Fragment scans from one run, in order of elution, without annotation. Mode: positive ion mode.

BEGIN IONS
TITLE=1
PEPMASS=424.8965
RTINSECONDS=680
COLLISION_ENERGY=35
90.9766 58
133.0854 40
187.9026 32
198.0151 29
220.9341 89
239.1480 47
264.9194 29
288.9212 100
END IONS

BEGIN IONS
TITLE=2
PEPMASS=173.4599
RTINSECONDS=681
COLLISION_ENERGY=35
66.9145 97
70.8762 86
70.8801 100
72.9853 95
77.0003 97
95.9493 81
END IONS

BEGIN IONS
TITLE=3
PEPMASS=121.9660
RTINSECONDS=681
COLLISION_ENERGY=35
50.9083 66
74.9481 55
93.0571 100
94.0646 68
END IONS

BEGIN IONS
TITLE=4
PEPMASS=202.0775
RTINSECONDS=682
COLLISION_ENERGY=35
63.8872 4
102.1384 4
121.0061 4
122.9576 4
202.0773 100
END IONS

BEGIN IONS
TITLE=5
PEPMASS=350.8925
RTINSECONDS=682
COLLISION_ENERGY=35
82.0880 68
90.9765 100
105.0656 63
151.0964 99
270.3049 79
END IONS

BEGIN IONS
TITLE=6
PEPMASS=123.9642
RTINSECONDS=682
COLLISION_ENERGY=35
58.9636 87
77.9685 89
83.0601 100
END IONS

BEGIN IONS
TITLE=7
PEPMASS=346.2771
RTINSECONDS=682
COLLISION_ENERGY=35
73.0554 12
73.8923 15
75.0259 33
88.1039 13
93.0364 97
95.9583 15
117.0728 48
221.2361 16
259.0876 18
286.1163 15
304.2296 100
END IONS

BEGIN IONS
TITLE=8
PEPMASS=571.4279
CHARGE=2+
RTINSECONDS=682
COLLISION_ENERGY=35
107.9642 29
110.0114 27
110.6040 32
133.0856 90
159.4583 38
169.3569 36
172.0886 43
173.4607 100
177.1120 50
178.4454 38
192.6421 43
197.2550 42
203.4969 42
221.1389 46
282.3511 42
353.7847 53
406.8379 49
END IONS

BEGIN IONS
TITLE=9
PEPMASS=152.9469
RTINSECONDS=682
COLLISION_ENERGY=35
56.0303 94
61.0452 94
64.9684 92
90.0535 96
101.0067 100
END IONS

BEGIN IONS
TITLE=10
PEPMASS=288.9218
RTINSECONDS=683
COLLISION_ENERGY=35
57.0697 26
90.9763 100
94.0907 8
167.9568 9
171.1374 28
220.9339 39
END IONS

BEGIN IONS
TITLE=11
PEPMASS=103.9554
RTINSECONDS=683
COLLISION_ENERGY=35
58.0650 46
60.0806 43
62.9288 100
END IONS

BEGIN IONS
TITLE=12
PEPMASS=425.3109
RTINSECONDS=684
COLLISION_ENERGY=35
76.9258 32
77.0069 32
90.9764 83
97.0156 29
152.0478 34
173.0544 30
207.7554 37
220.9338 100
237.2471 33
276.2677 37
288.9214 85
END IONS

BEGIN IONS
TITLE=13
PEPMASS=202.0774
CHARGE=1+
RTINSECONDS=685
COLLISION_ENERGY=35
78.0122 4
92.9994 3
102.0912 6
115.9462 3
174.0488 3
202.0773 100
END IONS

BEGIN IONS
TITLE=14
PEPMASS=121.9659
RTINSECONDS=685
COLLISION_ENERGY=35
57.9814 73
82.9289 59
93.0567 82
94.0649 100
END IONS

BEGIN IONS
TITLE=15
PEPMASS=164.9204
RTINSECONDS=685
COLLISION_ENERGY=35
53.7492 61
54.1241 63
65.5473 78
77.0117 63
78.2222 69
80.4279 59
80.4546 77
82.7172 71
111.8450 76
127.3892 71
164.9205 100
END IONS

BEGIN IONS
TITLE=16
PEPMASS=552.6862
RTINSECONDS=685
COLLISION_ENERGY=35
88.9049 17
89.0595 100
102.0389 20
133.0856 51
160.1312 21
164.1398 20
174.7918 19
200.0153 19
262.8823 21
384.8950 26
415.2684 20
437.3951 25
END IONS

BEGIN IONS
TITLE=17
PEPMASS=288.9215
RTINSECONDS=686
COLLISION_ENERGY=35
57.0696 24
57.9671 7
90.9763 100
171.1377 21
220.9341 16
279.3157 7
END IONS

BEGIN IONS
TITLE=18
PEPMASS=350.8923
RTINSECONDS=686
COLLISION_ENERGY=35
90.9763 100
135.0150 86
140.1720 81
151.0961 97
282.9042 76
342.0546 73
END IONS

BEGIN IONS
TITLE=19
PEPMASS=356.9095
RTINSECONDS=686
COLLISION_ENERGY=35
90.9764 100
211.8048 21
220.9339 70
288.9212 30
295.8382 19
321.8578 18
END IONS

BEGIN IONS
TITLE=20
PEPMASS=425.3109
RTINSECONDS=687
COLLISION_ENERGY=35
67.6958 28
70.1484 31
82.7298 28
90.9763 100
92.5892 30
115.7447 30
173.4600 58
198.4725 29
220.9341 90
228.5770 33
288.9216 48
END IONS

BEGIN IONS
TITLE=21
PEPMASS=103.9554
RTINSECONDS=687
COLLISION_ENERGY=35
58.0649 32
62.9288 100
84.5935 24
END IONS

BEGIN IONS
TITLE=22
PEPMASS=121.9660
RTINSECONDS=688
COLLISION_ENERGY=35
50.9656 54
94.0647 100
109.9993 64
END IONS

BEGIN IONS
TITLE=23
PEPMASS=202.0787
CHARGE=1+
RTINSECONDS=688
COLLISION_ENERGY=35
54.9990 3
68.4784 3
91.2648 3
105.3100 3
113.3070 3
173.4585 11
202.0773 100
END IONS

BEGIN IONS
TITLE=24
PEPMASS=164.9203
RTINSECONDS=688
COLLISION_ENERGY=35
52.1067 99
61.5324 81
62.9815 100
67.5302 78
72.3554 82
72.5758 83
73.8320 97
73.8477 83
94.0878 81
100.2520 91
111.3880 79
158.3322 82
159.2616 78
164.9205 94
END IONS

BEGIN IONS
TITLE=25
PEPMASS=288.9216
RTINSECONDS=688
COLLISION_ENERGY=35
57.0697 34
90.9763 100
136.1381 8
171.1374 30
220.9341 20
END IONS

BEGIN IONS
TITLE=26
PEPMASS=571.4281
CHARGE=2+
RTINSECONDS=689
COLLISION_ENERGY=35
133.0856 57
147.3537 100
147.3632 94
147.3731 57
147.3820 53
147.4164 51
162.5768 50
173.4564 83
173.4639 77
177.1117 81
179.8695 48
182.7528 47
190.4157 45
208.3603 46
237.9668 52
262.7248 52
298.1313 53
347.6819 52
358.2353 56
491.3302 54
770.6628 66
1123.4694 59
END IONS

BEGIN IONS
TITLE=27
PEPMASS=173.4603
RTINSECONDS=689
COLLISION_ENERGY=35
60.0204 82
98.9819 78
105.9116 89
139.8357 100
END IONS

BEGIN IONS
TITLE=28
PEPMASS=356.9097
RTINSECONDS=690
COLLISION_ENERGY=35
61.9970 21
75.1023 19
82.9110 18
90.9763 100
101.0758 20
123.0238 19
188.9806 19
220.9345 67
296.2934 22
END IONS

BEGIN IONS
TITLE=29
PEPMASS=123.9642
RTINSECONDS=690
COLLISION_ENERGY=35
60.9636 94
62.0408 100
96.0806 98
102.8924 88
END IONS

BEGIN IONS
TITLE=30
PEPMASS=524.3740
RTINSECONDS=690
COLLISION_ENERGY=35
89.0593 100
133.0854 41
135.9314 44
353.2922 44
370.7385 35
439.6615 39
496.8424 38
END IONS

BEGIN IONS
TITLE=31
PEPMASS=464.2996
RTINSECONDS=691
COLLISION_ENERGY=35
71.0854 51
89.0594 100
117.8952 43
210.1132 38
247.9730 38
271.1788 45
275.8153 52
338.8234 38
390.9729 40
400.8320 42
END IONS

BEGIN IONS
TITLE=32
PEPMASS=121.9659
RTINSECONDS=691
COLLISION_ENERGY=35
63.0129 59
64.8542 73
66.5745 73
87.2305 74
93.0569 100
96.5164 62
104.3954 65
END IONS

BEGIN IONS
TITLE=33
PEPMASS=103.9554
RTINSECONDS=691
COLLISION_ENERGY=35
58.0648 35
61.9281 25
62.9288 100
78.9350 29
END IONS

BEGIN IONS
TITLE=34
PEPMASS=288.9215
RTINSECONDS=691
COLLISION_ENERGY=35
57.0697 19
71.0376 7
86.9030 8
90.9763 100
153.1398 8
171.1376 26
220.9340 23
END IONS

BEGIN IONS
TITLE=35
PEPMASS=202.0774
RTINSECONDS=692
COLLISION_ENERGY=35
71.0305 4
82.0743 3
101.9634 3
180.8329 3
202.0771 100
END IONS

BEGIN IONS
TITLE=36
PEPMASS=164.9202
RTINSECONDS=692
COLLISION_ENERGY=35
55.9611 66
119.0852 74
139.1655 66
164.9201 100
END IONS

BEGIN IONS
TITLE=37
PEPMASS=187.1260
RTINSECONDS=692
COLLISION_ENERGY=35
88.0212 100
100.1283 22
101.9644 20
118.9668 63
119.9751 38
129.1086 24
145.8363 20
END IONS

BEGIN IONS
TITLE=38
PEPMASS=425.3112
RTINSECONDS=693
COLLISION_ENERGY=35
72.9807 30
89.0594 31
89.9664 29
90.9763 100
100.0183 28
118.8671 30
134.0982 32
137.1430 28
220.9338 64
260.1908 37
288.9218 46
289.9002 30
340.4228 29
347.0527 29
358.2402 32
END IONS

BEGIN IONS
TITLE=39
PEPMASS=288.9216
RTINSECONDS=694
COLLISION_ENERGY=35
57.0697 25
90.9763 100
106.9659 8
171.1373 29
177.0542 7
210.9021 7
220.9342 27
237.9074 9
END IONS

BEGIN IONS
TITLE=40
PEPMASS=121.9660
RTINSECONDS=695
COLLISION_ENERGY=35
53.9775 85
57.9225 95
57.9739 98
60.0038 78
64.9403 87
67.0666 84
80.0490 81
93.0572 100
END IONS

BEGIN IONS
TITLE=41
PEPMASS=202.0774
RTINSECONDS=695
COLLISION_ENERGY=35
102.0911 4
103.0709 3
110.1465 4
150.1923 4
202.0772 100
END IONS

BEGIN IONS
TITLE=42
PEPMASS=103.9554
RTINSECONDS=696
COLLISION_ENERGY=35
58.0649 65
60.0807 40
62.9288 100
END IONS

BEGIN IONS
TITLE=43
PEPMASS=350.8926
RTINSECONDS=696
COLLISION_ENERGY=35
89.0592 97
90.9761 100
98.8839 80
148.0640 74
148.9575 66
151.0957 90
311.0031 84
END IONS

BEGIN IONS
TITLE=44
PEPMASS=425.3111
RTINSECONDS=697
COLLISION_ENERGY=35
68.0728 59
73.9133 57
76.1069 56
82.9215 51
84.9954 54
89.0179 62
90.9763 100
220.9345 93
279.0985 61
394.1158 73
END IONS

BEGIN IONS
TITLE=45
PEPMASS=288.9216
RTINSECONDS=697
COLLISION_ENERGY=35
57.0696 31
63.9046 7
67.8935 7
76.0069 7
90.9763 100
130.9795 7
171.1375 43
191.9505 8
220.9341 34
END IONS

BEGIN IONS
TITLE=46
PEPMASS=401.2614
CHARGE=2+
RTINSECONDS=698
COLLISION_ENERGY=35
89.0594 82
129.0102 30
141.5586 34
145.9786 35
147.3373 40
147.3464 56
147.3551 88
147.3648 78
147.3738 39
147.4183 33
157.7981 35
169.1241 35
173.4608 100
174.4744 35
179.9389 41
180.9907 35
181.1895 38
207.3663 43
242.4793 42
264.1862 45
276.2095 39
355.7184 43
END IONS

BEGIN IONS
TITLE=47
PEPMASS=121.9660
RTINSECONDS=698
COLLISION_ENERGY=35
91.9016 72
93.0571 86
94.0649 100
116.8936 81
END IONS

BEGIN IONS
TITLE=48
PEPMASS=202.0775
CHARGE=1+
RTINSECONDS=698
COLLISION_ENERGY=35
102.0910 7
166.0179 4
202.0773 100
END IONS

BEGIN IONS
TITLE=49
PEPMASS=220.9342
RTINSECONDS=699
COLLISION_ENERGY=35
90.9763 100
117.0693 31
133.0650 18
152.1556 20
203.9912 19
209.1091 20
END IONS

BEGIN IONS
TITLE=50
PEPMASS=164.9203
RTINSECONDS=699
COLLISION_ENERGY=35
59.1388 78
59.6301 81
68.8652 85
72.6821 84
75.2579 81
76.6234 90
88.5673 100
88.9099 83
135.6788 86
143.2921 89
END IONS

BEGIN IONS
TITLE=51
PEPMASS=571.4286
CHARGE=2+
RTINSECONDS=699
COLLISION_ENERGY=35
120.4637 29
129.3979 31
131.0698 38
133.0854 99
140.2519 27
147.3372 42
147.3479 40
147.3574 71
147.3668 67
147.3769 39
147.3871 36
148.1288 31
149.8455 35
157.0040 30
173.4596 100
177.1118 38
200.0262 39
221.1378 40
238.3929 38
278.1076 33
418.9809 42
1074.1288 43
END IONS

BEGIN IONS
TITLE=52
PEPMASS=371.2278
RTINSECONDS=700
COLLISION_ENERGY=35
64.8998 63
71.0852 71
89.0596 77
111.0439 69
133.0853 72
147.0648 100
221.9064 57
END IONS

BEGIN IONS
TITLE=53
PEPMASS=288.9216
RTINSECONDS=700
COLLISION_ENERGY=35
57.0697 34
90.9764 100
113.0194 11
158.8310 12
171.1378 42
220.2388 10
220.9340 37
255.9491 11
261.8131 11
END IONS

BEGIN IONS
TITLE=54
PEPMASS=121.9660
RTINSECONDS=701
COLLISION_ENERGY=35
54.9258 41
62.9288 40
71.0379 40
93.0570 100
94.0647 52
96.0321 38
END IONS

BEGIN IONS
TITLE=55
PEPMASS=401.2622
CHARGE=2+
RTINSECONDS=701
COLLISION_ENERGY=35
89.0593 37
99.3457 19
105.2323 23
108.3228 21
110.0831 19
115.7406 20
117.0475 22
118.2546 21
119.5197 22
122.2115 23
129.5965 28
133.0854 29
153.8789 25
173.2493 30
173.4582 100
233.6195 38
245.9625 29
258.0984 31
393.3023 32
499.1119 36
531.9857 34
723.7291 43
END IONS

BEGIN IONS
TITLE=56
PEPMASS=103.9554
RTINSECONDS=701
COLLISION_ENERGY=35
57.8494 31
58.0649 45
62.9288 100
63.8137 26
64.0982 31
64.7083 30
70.2443 27
76.2187 35
87.4480 31
END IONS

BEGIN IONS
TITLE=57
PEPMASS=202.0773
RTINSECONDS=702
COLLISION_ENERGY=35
59.9688 3
83.0351 4
90.9083 3
102.0909 4
114.9550 3
132.9664 4
145.0337 3
150.8257 4
157.9576 3
202.0772 100
END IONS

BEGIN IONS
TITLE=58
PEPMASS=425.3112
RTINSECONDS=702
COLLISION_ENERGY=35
90.9763 100
176.9259 37
220.9349 65
288.9221 60
365.4517 34
396.8517 39
END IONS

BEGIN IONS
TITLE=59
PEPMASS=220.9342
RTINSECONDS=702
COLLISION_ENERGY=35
90.9763 100
117.0696 39
133.0646 20
133.1091 19
END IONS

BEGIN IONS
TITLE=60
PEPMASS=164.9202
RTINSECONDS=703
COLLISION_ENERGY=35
62.9816 100
76.9889 66
96.0491 65
127.0536 63
146.0760 71
161.0776 61
164.9201 75
END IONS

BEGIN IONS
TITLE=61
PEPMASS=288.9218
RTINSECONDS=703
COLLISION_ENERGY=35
57.0697 19
81.1114 7
90.9763 100
115.0954 7
125.1004 8
140.1192 8
171.1374 17
220.9342 18
END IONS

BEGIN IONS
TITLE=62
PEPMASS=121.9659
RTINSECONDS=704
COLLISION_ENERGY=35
56.0794 70
65.6301 89
75.7311 95
78.1392 68
79.3782 76
79.6259 74
79.6804 81
83.1656 73
93.0572 100
111.7225 77
END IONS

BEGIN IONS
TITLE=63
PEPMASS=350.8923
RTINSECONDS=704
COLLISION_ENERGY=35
73.8894 48
89.0593 74
90.9763 94
93.0182 49
120.0312 53
151.0960 100
238.1407 52
331.9137 58
END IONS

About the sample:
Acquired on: Obitrap ID-X Tribrid
Sample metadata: run type: blank; method: HILIC, positive ESI, metabolomics
Project: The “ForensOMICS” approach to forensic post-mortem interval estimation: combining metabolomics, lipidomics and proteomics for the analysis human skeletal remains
